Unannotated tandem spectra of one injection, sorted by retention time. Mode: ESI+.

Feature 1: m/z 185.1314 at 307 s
126.0934 999
125.1094 230
185.1313 219
143.1201 134
98.0620 132
100.0776 59
116.9738 30

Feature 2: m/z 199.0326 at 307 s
125.0045 999
158.0052 390
176.0159 358
106.9939 350
74.0982 322
97.0095 219
100.0776 100
146.9635 80
128.9527 79
78.9988 78
55.9362 46
148.0206 42
135.9475 38
130.0098 34

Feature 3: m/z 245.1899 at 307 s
85.0303 999
86.0983 925
187.0994 126
60.0825 96
245.1893 84
69.0717 49
57.0715 37

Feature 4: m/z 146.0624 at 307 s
146.0623 999
118.0672 965
100.0778 110
91.0559 101
100.0494 48
100.1140 46
128.0728 37
81.0354 32

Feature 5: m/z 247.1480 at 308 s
188.0734 999
60.0825 668
146.0622 511
118.0671 138
247.1477 108
144.0830 99
85.0303 69
86.0336 36

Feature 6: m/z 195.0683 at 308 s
138.0683 999
153.0569 200
110.0733 148
125.0618 81
111.0461 41
69.0465 38

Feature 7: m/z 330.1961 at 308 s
330.1958 999
85.0303 576
151.0776 364
123.0825 329
60.0825 135
95.0875 105
81.0717 68
105.0718 58
169.0885 36
253.1106 33
106.0517 28
144.1042 28
79.0560 28
86.0982 26

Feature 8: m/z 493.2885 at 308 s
188.0734 999
60.0825 707
493.2875 618
247.1482 574
146.0623 513
144.0827 71
70.0670 56
118.0670 55
85.0303 44
86.0984 39
247.1744 38
246.1743 33
463.9438 31
477.0786 31

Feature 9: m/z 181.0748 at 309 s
181.0754 999
135.0574 935
124.0413 450
96.0463 348
124.0525 322
142.0633 104
163.0530 47

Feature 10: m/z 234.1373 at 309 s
104.0726 999
234.1367 241
216.1263 124
202.1103 113
88.0412 99
72.0462 73
184.0997 70
124.0777 60
130.0520 55
85.0666 47
87.0459 43
103.0774 42
198.1156 37
57.0716 36

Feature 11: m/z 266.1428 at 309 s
85.0303 999
266.1425 480
207.0682 139
105.0354 75
60.0824 55

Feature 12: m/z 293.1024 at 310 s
160.0629 999
132.0676 800
293.1021 423
86.0619 182
114.0570 140
74.0619 133
89.0439 104
88.0413 92
56.0512 67
102.0569 53
60.0461 50
90.0472 41
247.0960 33

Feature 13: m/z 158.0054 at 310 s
125.0046 999
97.0096 433
106.9939 234
83.0510 127
112.1141 123
78.9989 103
148.0205 68
112.0778 36
95.0875 32

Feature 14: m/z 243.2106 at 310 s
243.2104 999
58.0668 691
128.0727 297
86.0983 206
170.1200 150
179.1090 140
84.0462 121
197.1317 117
225.1282 101
123.1189 101
84.0826 91
119.0876 70
161.0986 68
81.0716 42

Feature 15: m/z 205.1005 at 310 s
188.0735 999
146.0623 686
118.0672 189
144.0830 129
159.0942 79
132.0828 70
170.0627 41
120.0831 37

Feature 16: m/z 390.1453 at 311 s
137.0618 999
179.0730 488
197.0839 484
214.1105 97
85.0303 66
390.1451 55
141.0201 51
151.0777 46

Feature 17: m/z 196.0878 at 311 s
139.0722 999
138.0683 405
111.0767 144
110.0734 84

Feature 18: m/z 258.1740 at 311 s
85.0303 999
258.1739 504
199.0996 127
60.0825 94
97.0667 44
69.0717 42

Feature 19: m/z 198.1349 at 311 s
198.1348 999
125.0046 294
72.0826 285
73.0860 190
70.0669 185
158.0053 147
174.9884 139
170.1399 133
176.0160 127
106.9939 124
71.0703 105
108.0464 104
156.0503 85
126.9576 75

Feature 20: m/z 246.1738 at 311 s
85.0303 999
246.1737 554
187.0992 129
60.0825 102
188.0734 87
146.0624 40

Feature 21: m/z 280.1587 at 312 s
85.0303 999
280.1583 631
60.0825 101
91.0562 79
221.0843 66

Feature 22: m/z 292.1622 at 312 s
292.1619 999
75.0281 727
103.0596 344
85.0303 280
89.0438 191
60.0825 109
131.0546 106
233.0875 105
144.1041 37
132.0674 25
130.0884 25

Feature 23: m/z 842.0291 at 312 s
72.0826 999
842.0283 824
58.0668 243
665.9954 146
203.0732 85
576.9078 34

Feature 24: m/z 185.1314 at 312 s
126.0934 999
185.1312 750
86.0983 679
140.1091 233
112.1141 207
125.1093 192
157.1359 137
98.0620 116
143.1200 110
114.0935 109
100.0776 75
116.9738 66
72.0462 65
69.0717 54

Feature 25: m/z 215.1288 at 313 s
215.1287 999
86.0983 292
159.1516 175
145.1357 174
142.1248 123
128.1090 93
198.0612 34
133.1032 33
173.1678 23
156.0498 23
86.0618 22
156.1406 20
69.0717 20
108.0462 19

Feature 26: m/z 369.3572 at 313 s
369.3568 999
147.1191 233
81.0717 204
95.0875 203
109.1032 187
161.1348 168
135.1189 146
83.0874 96
93.0717 96
67.0560 90
69.0716 89
119.0875 84
105.0716 83
133.1033 77

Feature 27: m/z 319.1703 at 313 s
319.1697 999
85.0303 792
130.0672 729
176.0732 138
60.0825 92
260.0954 59
144.1039 32

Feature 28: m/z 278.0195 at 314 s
198.0612 999
108.0464 840
156.0500 729
109.0542 263
278.0185 105
156.9802 77
91.0559 68
150.0571 50
133.1034 34
151.0648 33
141.0267 32
151.9856 30

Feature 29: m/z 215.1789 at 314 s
145.1357 999
86.0983 698
128.1090 569
215.1782 498
142.1248 218
159.1517 207
72.0826 113
156.1408 104
173.1673 96
133.1033 68
72.0462 62
71.0509 52
69.0716 47
197.1676 38

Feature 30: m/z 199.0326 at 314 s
125.0045 999
158.0052 377
176.0160 353
106.9939 331
74.0982 294
97.0095 240
100.0776 99
146.9633 63
78.9988 58
128.9527 57
72.0826 56
148.0210 54
55.9360 41
158.9634 33

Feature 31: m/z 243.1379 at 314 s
130.0519 999
84.0462 971
86.0983 774
197.1313 655
243.1392 480
129.0680 362
69.0716 356
147.0785 271
132.1040 257
226.1109 151
114.0935 149
225.1632 135
97.0666 124
101.0726 99

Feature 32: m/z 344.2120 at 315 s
344.2116 999
85.0303 515
95.0875 222
119.0875 189
147.0826 134
137.0981 130
60.0825 115
165.0934 114
239.1315 84
91.0562 45
109.1032 38
144.1044 28
285.1358 24
267.1264 22

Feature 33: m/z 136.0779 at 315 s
91.0561 999
136.0778 300

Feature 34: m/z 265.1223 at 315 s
130.0519 999
84.0462 373
91.0561 263
136.0777 124
129.0679 123
147.0786 101
265.1219 66
83.0622 50
248.0948 44
101.0728 38

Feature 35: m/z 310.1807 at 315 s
130.0519 999
265.1221 671
84.0462 320
91.0561 157
136.0778 124
129.0681 111
248.0954 94
147.0786 81
247.1107 49
101.0731 44
83.0622 38

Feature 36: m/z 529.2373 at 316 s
265.1219 999
130.0519 902
84.0463 314
136.0779 270
91.0562 178
129.0677 115
147.0785 111
96.9477 72
83.0623 51
309.0450 40
73.9775 39
189.0375 38

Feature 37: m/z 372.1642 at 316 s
327.1056 999
208.0457 450
140.0185 430
166.0345 262
182.0299 223
285.0940 114
144.0677 81
89.0616 76
295.0797 65
73.0302 62
355.2007 61
108.0462 47
176.0405 44
268.0679 31

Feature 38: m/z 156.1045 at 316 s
139.0775 999
67.0560 311
95.0875 280
156.1043 190
93.0718 88
111.0824 86
55.0559 37

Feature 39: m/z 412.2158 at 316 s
412.2152 999
104.1090 779
184.0761 702
86.0983 370
125.0018 176
60.0825 140
67.0560 73
109.1031 59
71.0747 32
229.1463 32
394.2045 30

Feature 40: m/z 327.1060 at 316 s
140.0185 999
208.0457 840
327.1056 626
166.0345 521
182.0296 391
285.0944 359
295.0789 309
144.0678 135
84.0463 78
176.0399 64
108.0463 59
268.0680 58
262.9839 49
149.0079 38

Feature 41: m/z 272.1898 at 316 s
85.0303 999
272.1895 795
213.1152 161
83.0874 97
60.0825 70
111.0824 39

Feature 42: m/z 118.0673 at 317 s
118.0671 999
72.0826 863
53.0402 308
95.0512 202
55.0559 102
105.0467 55
81.0353 37
51.0246 27

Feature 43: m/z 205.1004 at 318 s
188.0734 999
146.0622 717
118.0672 191
144.0829 147
159.0941 89
132.0829 62
170.0626 60

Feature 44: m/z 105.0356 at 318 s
105.0355 999
53.0402 641
95.0511 421
81.0354 47
51.0245 41
77.0403 35
55.0195 27
67.9062 22

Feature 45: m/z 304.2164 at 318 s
85.0303 999
304.2162 825
130.0671 276
60.0825 115
145.0517 64
217.0273 51
125.0981 50
130.0527 41
55.0559 40
97.1032 37
103.0409 37
147.0787 36
129.0678 33
83.0874 32

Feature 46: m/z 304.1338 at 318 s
85.0303 999
130.0672 249
60.0825 108
145.0517 63
125.0981 51
55.0559 48
217.0273 44
103.0410 36
97.1031 33
144.1040 33
83.0874 31
147.0786 31

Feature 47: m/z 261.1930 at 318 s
85.0303 999
261.1928 828
86.0336 415
202.1186 113
60.0825 106
201.1151 38

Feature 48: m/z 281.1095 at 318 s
60.0825 999
180.0237 999
222.0347 836
281.1082 539
237.0847 114
152.0284 101
123.1188 64
208.1358 51
85.0302 37
117.0591 37
81.0715 31

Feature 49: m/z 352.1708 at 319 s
120.0827 999
352.1703 548
130.0671 437
188.0733 416
205.1001 204
146.0621 138
103.0561 50
159.0942 37
334.0965 33

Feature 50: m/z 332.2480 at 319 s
85.0302 999
332.2476 832
60.0824 121
255.1624 73
135.1191 48
153.1294 42
69.0716 32

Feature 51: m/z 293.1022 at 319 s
160.0628 999
132.0676 693
293.1020 424
86.0619 173
114.0569 119
88.0411 104
74.0618 102
60.0461 50
102.0569 50
56.0511 48
247.0963 33

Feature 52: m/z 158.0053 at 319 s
125.0045 999
97.0095 436
106.9939 259
141.0929 153
78.9988 109
148.0206 85
113.0980 65
112.1140 53
120.0256 34

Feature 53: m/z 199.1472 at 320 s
125.0045 999
72.0825 980
199.1470 768
126.1297 527
158.0052 424
106.9938 421
176.0160 371
171.1517 364
74.0982 300
128.9528 269
97.0095 244
146.9634 237
100.0777 229
154.1248 157

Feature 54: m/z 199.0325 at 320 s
125.0045 999
72.0825 872
126.1297 466
158.0052 428
106.9939 368
176.0160 340
74.0982 281
171.1516 269
97.0095 222
100.0776 193
154.1250 152
86.0983 119
55.0558 80
78.9988 79

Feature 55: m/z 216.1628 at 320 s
216.1625 999
180.1409 467
126.0933 237
83.0874 193
95.0874 175
55.0559 153
170.0835 114
72.0826 104
152.1456 102
76.0233 87
152.0729 79
198.1515 75
82.0672 70
99.0096 60

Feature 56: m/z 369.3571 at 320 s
369.3567 999
130.0671 454
147.1189 215
95.0874 196
109.1031 193
81.0717 177
161.1348 175
334.0966 159
135.1188 135
119.0874 119
67.0560 99
176.0733 92
105.0718 89
69.0716 83

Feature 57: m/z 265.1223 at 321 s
130.0518 999
84.0462 368
91.0560 250
136.0777 146
129.0678 127
147.0785 110
265.1223 74
70.0668 59
150.0288 58
83.0621 52
248.0951 50
116.0725 48
101.0728 40
149.0255 37

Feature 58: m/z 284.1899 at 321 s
85.0302 999
284.1896 617
95.0874 123
60.0824 92
225.1152 75
123.0824 53
81.0717 36

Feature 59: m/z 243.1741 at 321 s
225.1629 999
141.1043 619
113.1093 271
85.0415 263
169.0996 257
113.0365 238
197.1677 191
84.0826 113
86.0982 101
154.1249 46
243.1749 41
69.0716 34

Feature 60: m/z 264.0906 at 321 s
149.0255 999
70.0669 964
116.0726 789
246.0795 452
218.0842 99
264.0903 96
160.0418 57
121.0303 47
133.0303 43

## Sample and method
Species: Homo sapiens
Study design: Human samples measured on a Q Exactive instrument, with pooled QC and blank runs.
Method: Q Exactive
Data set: data grenoble-08-06-2020-blabla
MassIVE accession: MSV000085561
